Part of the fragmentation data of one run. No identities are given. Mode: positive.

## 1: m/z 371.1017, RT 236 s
mass/charge	I(rel)
129.054	100.0
355.070	61.9
266.997	47.2
111.043	42.8
241.182	29.9
259.187	27.6
281.048	23.8
147.064	22.6
250.959	22.5
354.352	18.5

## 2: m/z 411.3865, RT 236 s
mass/charge	I(rel)
393.372	100.0
150.021	69.5
394.287	68.8
379.317	49.1
59.064	38.8
375.348	36.6
81.067	22.7
393.322	18.8
88.110	17.7
69.072	15.7

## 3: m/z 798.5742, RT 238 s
mass/charge	I(rel)
391.283	100.0
780.549	88.4
184.072	16.4
149.023	12.4
279.160	5.4
167.032	4.4
408.306	3.5
261.148	2.6

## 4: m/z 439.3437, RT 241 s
mass/charge	I(rel)
439.343	100.0
398.293	27.9
351.328	18.6
333.326	17.0
421.376	13.7
407.367	10.5
191.176	7.7
333.313	6.8
379.324	6.5
88.110	6.3

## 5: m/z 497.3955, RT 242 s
mass/charge	I(rel)
59.063	100.0
415.260	60.7
88.114	49.9
415.276	43.4
377.127	41.3
184.075	28.9
479.351	28.0
453.240	27.2
447.387	27.0
479.396	18.6

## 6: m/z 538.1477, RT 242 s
mass/charge	I(rel)
223.061	100.0
281.055	99.8
521.125	46.4
538.149	45.7
299.065	31.4
207.032	31.3
503.106	25.1
431.063	17.2
297.094	14.8
415.047	13.9

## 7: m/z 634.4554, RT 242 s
mass/charge	I(rel)
634.456	100.0
617.420	11.0
291.238	8.2
133.084	3.7
89.056	1.2
71.092	0.5

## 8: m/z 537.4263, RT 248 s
mass/charge	I(rel)
537.424	100.0
59.062	12.0
477.322	0.8
519.462	0.8
477.353	0.5
281.054	0.5

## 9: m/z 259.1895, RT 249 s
mass/charge	I(rel)
158.011	100.0
98.975	25.7
200.120	7.9
222.996	5.6
218.032	2.8

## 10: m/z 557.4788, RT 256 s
mass/charge	I(rel)
282.055	100.0
437.447	77.6
356.076	65.2
223.072	55.4
522.460	40.7
521.473	27.1
372.110	25.8
373.117	22.9
225.062	17.8
372.092	17.2

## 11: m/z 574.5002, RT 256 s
mass/charge	I(rel)
279.158	100.0
149.023	48.5
437.439	39.2
557.482	33.8
205.086	32.6
465.435	20.8
574.504	20.1
557.452	17.2
419.416	8.6
539.477	7.6

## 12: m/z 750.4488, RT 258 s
mass/charge	I(rel)
750.450	100.0
413.272	15.8
314.115	2.4
532.284	1.8
637.099	1.7
715.541	1.4
184.067	1.1
748.076	0.9
88.111	0.6

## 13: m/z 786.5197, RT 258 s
mass/charge	I(rel)
768.561	100.0
184.072	31.2
332.163	22.3
394.304	17.0
59.062	13.2
413.281	7.5
641.438	6.2
768.608	5.6
395.297	4.9

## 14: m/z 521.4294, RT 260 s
mass/charge	I(rel)
521.423	100.0
281.050	30.0
223.062	15.9
297.084	10.2
207.028	8.7
299.061	6.8
59.062	4.8
503.442	4.4
503.114	3.3
130.154	2.2

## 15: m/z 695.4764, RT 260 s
mass/charge	I(rel)
580.538	100.0
695.482	95.8
219.172	46.2
583.280	8.5
589.332	3.8
184.067	3.2
678.504	3.1
677.519	3.1
677.497	3.1
613.409	2.9

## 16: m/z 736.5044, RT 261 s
mass/charge	I(rel)
736.509	100.0
413.262	18.0
59.064	5.4
676.379	3.5

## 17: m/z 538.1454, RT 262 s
mass/charge	I(rel)
223.062	100.0
281.052	81.9
521.121	50.1
538.145	46.8
207.031	42.7
299.063	17.6
297.082	11.7
503.109	9.8
415.034	2.8
209.013	2.4

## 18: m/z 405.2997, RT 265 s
mass/charge	I(rel)
149.021	100.0
261.141	32.8
71.089	23.3
323.159	5.2
97.099	2.9

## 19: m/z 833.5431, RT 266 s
mass/charge	I(rel)
833.539	100.0
760.453	25.6
598.348	14.6
704.392	13.0
816.519	11.1
757.555	9.3
219.171	8.1
580.333	4.0
775.566	3.9
524.276	3.5

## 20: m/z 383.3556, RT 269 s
mass/charge	I(rel)
301.143	100.0
351.334	5.6
81.074	5.1
145.097	4.7
161.130	3.8
243.178	3.7
59.060	3.3
69.071	3.0
107.050	2.5
365.323	2.3

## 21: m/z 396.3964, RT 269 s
mass/charge	I(rel)
396.397	100.0
59.062	81.6
379.343	11.9
338.357	9.2
338.337	5.7
378.349	2.2
321.307	2.0

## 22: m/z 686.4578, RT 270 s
mass/charge	I(rel)
391.283	100.0
279.159	33.8
149.023	25.9
205.086	10.8
167.032	5.9
408.319	3.6
113.134	3.1
71.089	2.0

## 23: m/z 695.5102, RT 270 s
mass/charge	I(rel)
695.511	100.0
636.441	16.0
580.538	14.5
512.442	10.9

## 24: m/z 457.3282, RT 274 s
mass/charge	I(rel)
457.331	100.0
397.292	41.1
285.163	22.2
408.356	16.3
440.408	14.4
440.384	13.3
390.335	10.3
422.404	10.3
390.358	8.3
59.062	7.2

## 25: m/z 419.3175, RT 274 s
mass/charge	I(rel)
419.321	100.0
149.022	61.7
293.175	18.7
275.163	18.6
127.146	12.2
71.086	11.5
85.102	8.0
57.072	6.0
167.036	5.7

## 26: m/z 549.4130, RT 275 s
mass/charge	I(rel)
549.413	100.0
489.250	17.7
532.410	11.1
317.104	8.5
532.295	7.2
514.392	5.5
223.145	4.9
283.211	4.6
266.110	3.9
159.116	3.7

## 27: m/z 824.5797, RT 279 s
mass/charge	I(rel)
824.583	100.0
806.573	84.0
184.072	17.2

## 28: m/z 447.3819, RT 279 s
mass/charge	I(rel)
447.378	100.0
429.384	60.2
412.326	19.1
429.238	17.4
401.385	12.6
387.367	8.2
165.091	7.4
191.106	7.2
412.352	4.3
369.347	4.0

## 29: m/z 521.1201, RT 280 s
mass/charge	I(rel)
281.050	100.0
223.061	65.1
400.978	37.5
503.112	30.0
207.029	23.1
299.065	18.5
297.091	9.2
225.047	8.0
207.037	7.7
461.294	5.7

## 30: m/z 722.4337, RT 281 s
mass/charge	I(rel)
722.429	100.0
621.311	39.5
102.128	22.4
565.248	2.4
509.185	2.4
101.107	1.0
720.123	0.8

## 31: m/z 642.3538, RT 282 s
mass/charge	I(rel)
625.322	100.0
642.349	18.5
513.198	10.7
569.259	9.1
624.321	7.6
512.195	6.7
568.255	6.6

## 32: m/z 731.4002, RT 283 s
mass/charge	I(rel)
731.393	100.0
111.092	47.6
713.504	15.6
713.471	7.9
696.552	7.4
184.069	6.0
729.038	5.6
414.292	3.9
590.458	2.2
111.052	1.9

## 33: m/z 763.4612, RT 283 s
mass/charge	I(rel)
143.153	100.0
763.455	86.6
703.304	21.2
143.117	13.0
703.276	5.2
643.296	5.0
760.996	3.3
728.147	3.2
621.313	2.6
721.308	2.3

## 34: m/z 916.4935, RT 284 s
mass/charge	I(rel)
621.310	100.0
638.337	28.9
565.249	10.4
509.183	6.3
916.494	3.6

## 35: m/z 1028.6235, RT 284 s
mass/charge	I(rel)
621.310	100.0
638.336	41.6
1028.615	17.6
565.245	7.0
509.186	6.0
391.287	2.2

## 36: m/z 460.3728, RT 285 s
mass/charge	I(rel)
383.317	100.0
159.066	46.1
425.379	15.4
443.286	8.9
379.334	6.3
443.398	6.2
135.120	2.8
293.259	2.8
373.349	2.5
327.314	2.4

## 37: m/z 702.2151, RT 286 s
mass/charge	I(rel)
702.215	100.0
371.102	90.1
355.071	82.9
429.090	68.7
445.122	68.3
341.019	37.4
281.051	25.4
667.179	25.2
223.063	21.6
297.083	16.6

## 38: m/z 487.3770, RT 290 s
mass/charge	I(rel)
487.381	100.0
427.359	36.8
445.365	32.8
165.088	11.0
203.108	9.4
191.105	5.4
177.093	5.2
231.136	4.9
245.149	4.6
189.091	4.1

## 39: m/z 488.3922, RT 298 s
mass/charge	I(rel)
488.394	100.0
428.363	42.8
446.370	23.2
327.246	22.3
327.264	18.3
407.351	11.1
277.230	10.5
311.290	10.4
471.380	8.5
453.407	6.7

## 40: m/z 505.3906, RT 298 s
mass/charge	I(rel)
505.394	100.0
445.368	13.8
417.374	10.4
403.360	7.7
361.324	4.0
389.299	3.7
427.350	3.3
488.349	3.2
445.340	3.1
496.871	3.0

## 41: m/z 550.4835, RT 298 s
mass/charge	I(rel)
88.113	100.0
490.256	29.7
532.427	23.2
489.249	14.8
438.189	14.0
165.091	4.3

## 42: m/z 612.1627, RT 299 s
mass/charge	I(rel)
612.165	100.0
281.051	90.1
355.069	78.0
297.085	40.2
371.099	39.0
223.062	22.7
595.131	20.2
207.034	9.3
373.074	9.0
456.991	7.9

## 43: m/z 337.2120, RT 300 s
mass/charge	I(rel)
59.063	100.0
337.212	34.7
279.088	3.5
320.284	2.1

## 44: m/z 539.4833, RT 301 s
mass/charge	I(rel)
539.488	100.0
522.420	14.8
355.064	8.0
59.062	6.0
223.064	3.8
342.025	2.8
191.106	2.8
495.318	2.7
281.052	2.5
252.132	2.1

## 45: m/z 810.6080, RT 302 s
mass/charge	I(rel)
752.524	100.0
792.590	74.8
184.071	28.5
750.468	6.8
775.513	4.9
793.523	3.0

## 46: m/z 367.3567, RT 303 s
mass/charge	I(rel)
88.113	100.0
89.116	33.8
335.323	23.3
317.322	11.3
285.293	10.3
322.307	10.2
89.079	4.8
349.347	4.7
149.021	4.6
67.057	4.1

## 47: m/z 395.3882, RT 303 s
mass/charge	I(rel)
353.339	100.0
377.145	88.6
117.099	61.7
363.321	58.0
378.349	44.4
95.087	22.2
127.086	12.9

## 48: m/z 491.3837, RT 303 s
mass/charge	I(rel)
491.389	100.0
59.062	35.7
101.109	15.6
474.319	14.2
473.457	9.4
473.427	7.1
101.069	3.3

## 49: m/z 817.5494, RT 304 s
mass/charge	I(rel)
817.550	100.0
688.394	37.5
744.462	17.8
219.174	12.0
632.335	8.8
526.292	7.8
470.229	6.8
800.513	6.4
364.188	5.1
576.268	3.9

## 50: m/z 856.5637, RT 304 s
mass/charge	I(rel)
856.572	100.0
798.562	36.8
796.501	19.0
780.563	9.3
184.072	5.0
737.414	4.0
797.503	3.5
304.026	3.4
780.528	3.3
774.504	2.0

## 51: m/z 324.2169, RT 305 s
mass/charge	I(rel)
324.219	100.0
279.159	66.5
149.024	44.0
205.089	27.1
307.162	11.2
121.028	4.7
205.078	4.6
86.096	2.0
279.182	1.8

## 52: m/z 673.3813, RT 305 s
mass/charge	I(rel)
184.073	100.0
638.083	71.9
578.111	68.4
416.056	58.1
548.027	50.0
327.963	25.8

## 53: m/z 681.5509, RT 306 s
mass/charge	I(rel)
681.550	100.0
622.482	23.3
498.486	12.5
621.318	3.3
664.459	2.4
621.295	2.0
565.261	2.0
639.314	1.7
468.487	1.5
621.380	1.4

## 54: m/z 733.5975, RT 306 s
mass/charge	I(rel)
675.545	100.0
733.599	22.7
184.073	21.7
455.313	2.1

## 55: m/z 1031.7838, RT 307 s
mass/charge	I(rel)
1031.783	100.0
697.513	12.6
664.981	7.4

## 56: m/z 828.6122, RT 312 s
mass/charge	I(rel)
810.593	100.0
184.073	15.3
185.076	2.3

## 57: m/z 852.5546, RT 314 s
mass/charge	I(rel)
834.599	100.0
184.073	22.1

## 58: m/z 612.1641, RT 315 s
mass/charge	I(rel)
281.052	100.0
355.070	74.0
612.165	72.8
297.082	65.4
595.138	28.3
223.064	21.6
207.031	10.3
299.064	9.2
373.082	7.8
267.001	5.7

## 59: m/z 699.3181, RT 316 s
mass/charge	I(rel)
640.471	100.0
697.539	92.8
184.073	72.9
682.394	38.2
640.440	37.1
682.380	30.6
639.460	29.6
516.469	26.6
639.167	22.2
617.116	21.8

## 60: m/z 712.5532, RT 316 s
mass/charge	I(rel)
701.561	100.0
664.462	37.8
184.072	23.9
540.481	18.2
653.453	8.6
683.020	7.3
540.460	5.8
540.501	5.6
701.627	5.2
281.052	5.0

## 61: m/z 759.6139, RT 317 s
mass/charge	I(rel)
701.560	100.0
759.612	20.3
184.073	19.5

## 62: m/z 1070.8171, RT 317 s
mass/charge	I(rel)
1070.819	100.0
720.532	8.1
724.552	3.5
723.547	2.3
863.476	1.7

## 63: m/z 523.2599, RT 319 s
mass/charge	I(rel)
523.263	100.0
159.079	20.4
215.083	6.1
159.021	5.1
253.124	3.4
107.050	2.8
131.089	2.5
165.091	2.4
193.089	1.7
144.059	1.6

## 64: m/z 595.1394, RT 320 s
mass/charge	I(rel)
281.052	100.0
355.070	74.7
595.131	45.4
297.080	41.8
317.114	39.3
223.064	16.9
207.031	15.4
299.069	14.7
267.002	12.2
577.482	10.7

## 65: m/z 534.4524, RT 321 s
mass/charge	I(rel)
534.455	100.0
106.086	14.6
165.089	10.4
88.114	6.8
475.307	5.2
517.339	3.1
363.173	3.0
439.122	2.4
516.468	2.3
429.382	1.5

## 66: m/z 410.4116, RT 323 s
mass/charge	I(rel)
410.409	100.0
149.021	23.2
59.063	21.8
393.371	20.2
393.386	10.1
375.356	9.9
393.290	6.7
317.182	6.0
151.033	4.2
132.141	3.9

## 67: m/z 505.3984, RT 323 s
mass/charge	I(rel)
505.400	100.0
59.062	21.0
445.365	19.5
427.371	7.6
487.450	3.5
475.207	3.4
167.073	3.4
463.370	2.3
432.361	2.2
417.373	2.2

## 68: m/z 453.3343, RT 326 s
mass/charge	I(rel)
453.335	100.0
187.036	18.6
182.118	9.4
435.381	3.9
421.376	3.5
183.119	2.2
100.037	1.9
436.377	1.7
435.424	1.1
95.087	1.0

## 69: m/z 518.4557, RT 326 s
mass/charge	I(rel)
518.457	100.0
88.111	21.3
431.371	14.2
381.305	9.3
431.338	8.5
159.060	6.9
441.322	5.7
483.391	3.0

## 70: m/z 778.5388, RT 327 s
mass/charge	I(rel)
778.540	100.0
184.072	14.5
743.201	4.1
357.069	3.2
355.066	3.0
371.103	2.9
447.120	2.8
373.096	2.5
595.459	1.9
505.112	1.9

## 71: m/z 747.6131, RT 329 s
mass/charge	I(rel)
747.604	100.0
689.560	98.1
301.142	56.5
184.073	36.9
469.364	31.9
729.595	6.5
469.319	3.3

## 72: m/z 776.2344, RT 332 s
mass/charge	I(rel)
776.234	100.0
371.102	60.7
355.071	52.1
445.121	35.7
429.090	31.2
741.198	27.1
281.051	24.5
503.109	23.8
341.018	20.8
519.138	9.8

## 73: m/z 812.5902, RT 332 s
mass/charge	I(rel)
754.537	100.0
812.597	82.6
184.073	12.8
794.606	11.6
752.520	4.6

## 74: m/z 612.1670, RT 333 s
mass/charge	I(rel)
612.167	100.0
355.071	78.1
281.050	59.2
595.138	36.9
297.082	31.9
223.064	26.2
371.105	17.4
207.030	12.3
299.060	7.2
266.997	6.7

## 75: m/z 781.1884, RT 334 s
mass/charge	I(rel)
781.194	100.0
184.072	16.1
746.193	3.4
373.101	2.7
374.098	2.0
357.072	1.8
358.070	1.6
185.075	1.6
431.091	1.3
448.121	1.3

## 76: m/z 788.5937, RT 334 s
mass/charge	I(rel)
730.538	100.0
788.589	38.1
184.073	11.1
599.500	7.0

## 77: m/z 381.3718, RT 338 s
mass/charge	I(rel)
381.371	100.0
102.128	41.5
103.130	18.9
363.348	13.1
349.339	7.7
103.088	7.0
143.106	6.6
123.118	6.1

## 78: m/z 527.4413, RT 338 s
mass/charge	I(rel)
59.064	100.0
510.460	41.6
467.362	19.9
510.407	10.4
467.347	9.9
219.166	6.8

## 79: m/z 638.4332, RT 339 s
mass/charge	I(rel)
638.439	100.0
621.313	96.3
88.112	15.3
509.180	13.7
453.126	9.5
565.243	9.3
509.211	8.4
223.057	7.0
565.267	6.1
603.556	3.4

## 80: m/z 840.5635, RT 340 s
mass/charge	I(rel)
782.565	100.0
781.561	15.5
184.073	11.1
757.557	7.9
822.641	5.2
780.530	3.9
185.076	3.2
822.592	2.7

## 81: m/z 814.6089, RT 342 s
mass/charge	I(rel)
756.555	100.0
814.602	37.6
184.073	10.6
755.457	3.7
631.473	3.2

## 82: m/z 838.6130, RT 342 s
mass/charge	I(rel)
780.556	100.0
838.610	23.8
184.073	10.5

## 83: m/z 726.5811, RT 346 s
mass/charge	I(rel)
667.489	100.0
543.495	55.5
666.485	11.7
542.493	11.6

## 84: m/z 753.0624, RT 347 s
mass/charge	I(rel)
725.557	100.0
703.578	77.1
753.055	38.0
184.072	30.2
666.495	16.8
619.461	16.1
743.473	12.7
666.467	10.0
743.448	9.1
542.481	8.1

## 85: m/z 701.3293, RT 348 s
mass/charge	I(rel)
184.074	100.0
683.542	12.6

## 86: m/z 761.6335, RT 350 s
mass/charge	I(rel)
703.576	100.0
761.628	21.8
184.073	20.1

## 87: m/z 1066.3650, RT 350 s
mass/charge	I(rel)
703.573	100.0
725.565	58.0
704.579	52.3
726.555	39.7
184.074	15.8
666.489	14.1
667.487	8.9
725.524	3.0
666.467	2.9
542.503	2.8

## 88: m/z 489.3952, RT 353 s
mass/charge	I(rel)
489.397	100.0
429.375	66.6
177.090	14.9
401.377	7.8
165.091	6.8
149.094	5.0
131.087	4.3
137.095	4.3
191.145	3.9
205.125	2.6

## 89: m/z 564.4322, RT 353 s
mass/charge	I(rel)
564.435	100.0
547.401	82.2
289.184	21.9
120.995	18.6
361.204	17.9
379.215	14.1
193.014	14.0
211.029	8.3
99.118	2.8
102.981	2.6

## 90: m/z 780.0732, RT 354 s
mass/charge	I(rel)
184.073	100.0
720.456	27.2
596.480	10.6
778.064	7.4
125.007	6.9
595.474	4.3

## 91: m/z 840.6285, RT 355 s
mass/charge	I(rel)
782.569	100.0
840.621	27.1
184.072	10.2

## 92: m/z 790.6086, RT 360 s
mass/charge	I(rel)
732.555	100.0
790.605	27.1
184.072	13.2
369.352	3.5

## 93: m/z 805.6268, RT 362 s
mass/charge	I(rel)
805.619	100.0
184.073	41.0
746.495	6.1
622.492	5.2
803.999	3.4
746.465	2.8
621.489	2.1
782.574	1.7
782.549	1.4
803.005	1.0

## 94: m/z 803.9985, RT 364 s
mass/charge	I(rel)
184.073	100.0
782.573	79.2
783.571	48.2
784.607	32.9
782.603	23.0
413.265	22.2
185.075	20.6
621.493	17.7
783.603	14.4
782.517	12.6

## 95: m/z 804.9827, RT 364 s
mass/charge	I(rel)
621.488	100.0
745.480	83.9
184.072	62.5
780.550	28.1
781.545	16.8
746.478	15.1
599.507	13.7
717.590	13.5
783.558	13.2
784.566	12.5

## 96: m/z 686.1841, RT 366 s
mass/charge	I(rel)
686.182	100.0
355.070	63.5
371.102	38.3
281.053	22.1
429.090	12.1
223.064	9.6
297.082	8.6
266.999	6.1
341.021	4.8
207.031	4.3

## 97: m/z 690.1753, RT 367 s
mass/charge	I(rel)
690.182	100.0
357.068	28.8
359.070	14.0
375.095	13.3
283.050	12.4
373.103	12.1
372.106	9.9
355.068	7.9
225.057	7.7
549.490	6.7

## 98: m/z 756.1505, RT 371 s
mass/charge	I(rel)
184.074	100.0
125.000	3.6

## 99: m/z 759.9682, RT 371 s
mass/charge	I(rel)
184.074	100.0
185.077	32.5
125.000	7.8
757.153	5.3
86.098	3.2

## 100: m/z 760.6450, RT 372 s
mass/charge	I(rel)
184.074	100.0
185.077	58.7
186.078	33.6
758.152	13.1
125.001	6.7
86.098	2.7
498.347	2.5
497.346	2.4

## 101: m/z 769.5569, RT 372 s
mass/charge	I(rel)
758.572	100.0
184.074	22.0
721.478	12.3
597.489	9.5
575.504	2.7

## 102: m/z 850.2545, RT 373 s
mass/charge	I(rel)
850.255	100.0
355.072	32.6
371.102	24.8
445.124	15.5
815.219	15.0
429.090	13.0
341.019	9.2
281.052	8.0
503.110	5.2
267.003	3.6

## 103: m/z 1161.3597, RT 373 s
mass/charge	I(rel)
1161.350	100.0
780.559	75.1
781.559	46.0
758.570	38.6
759.582	29.3
806.578	21.7
805.557	19.5
782.565	16.6
784.618	11.2
760.572	10.4

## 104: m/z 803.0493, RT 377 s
mass/charge	I(rel)
803.058	100.0
502.322	7.0
184.073	5.4
780.561	3.3
674.958	3.0
527.337	2.7
478.336	2.6
503.327	1.4
86.098	0.5

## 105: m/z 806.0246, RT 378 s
mass/charge	I(rel)
785.590	100.0
784.593	80.4
747.490	69.1
184.073	60.0
623.503	51.2
786.593	43.8
746.479	9.3
601.510	8.8
622.493	8.5
781.573	7.3

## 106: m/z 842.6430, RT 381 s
mass/charge	I(rel)
784.588	100.0
842.637	27.9
184.073	11.0

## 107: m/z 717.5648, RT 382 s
mass/charge	I(rel)
576.510	100.0
184.073	12.4
575.505	8.8

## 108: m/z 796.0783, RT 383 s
mass/charge	I(rel)
784.587	100.0
785.591	77.6
184.073	75.0
796.075	22.4
747.499	11.5
623.507	11.3
748.498	9.1
624.507	6.6
185.078	2.9
786.585	2.4

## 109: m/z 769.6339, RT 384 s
mass/charge	I(rel)
580.539	100.0
184.073	22.7
579.536	11.1
628.529	11.0
752.558	8.5
185.076	4.4
186.077	2.8

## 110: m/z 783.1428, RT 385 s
mass/charge	I(rel)
184.073	100.0
185.077	7.9
781.555	5.6
780.571	3.5
758.556	3.0
125.000	2.8
759.587	2.4
758.587	2.4
780.534	2.2
86.097	2.1

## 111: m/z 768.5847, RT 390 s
mass/charge	I(rel)
768.591	100.0
579.536	92.0
184.073	29.1
751.551	8.6
766.139	2.4
327.289	1.9

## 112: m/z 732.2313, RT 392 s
mass/charge	I(rel)
184.073	100.0
185.076	13.5
714.606	2.8
125.000	2.2

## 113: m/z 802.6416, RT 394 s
mass/charge	I(rel)
744.592	100.0
802.632	47.8
184.072	13.0

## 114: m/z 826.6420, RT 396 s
mass/charge	I(rel)
768.593	100.0
826.639	82.2
184.073	22.1
809.582	5.4
766.577	2.8
766.588	2.8

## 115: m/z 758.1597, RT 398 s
mass/charge	I(rel)
184.073	100.0
185.076	6.3
124.999	2.5

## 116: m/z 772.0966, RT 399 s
mass/charge	I(rel)
184.072	100.0
760.583	88.8
761.590	73.2
185.076	12.8
723.496	11.3
724.500	8.2
599.498	7.8
600.502	4.1
124.999	3.0
577.517	2.4

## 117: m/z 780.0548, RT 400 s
mass/charge	I(rel)
184.073	100.0
780.060	61.7
596.541	4.6
639.559	4.5
761.603	3.9
720.537	3.8
504.347	3.4
478.339	2.8
721.534	2.8
577.530	2.6

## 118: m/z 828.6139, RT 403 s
mass/charge	I(rel)
828.612	100.0
770.608	18.1
184.073	11.6

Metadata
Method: positive mode QTOF lipidomics
Run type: pooled QC
Project: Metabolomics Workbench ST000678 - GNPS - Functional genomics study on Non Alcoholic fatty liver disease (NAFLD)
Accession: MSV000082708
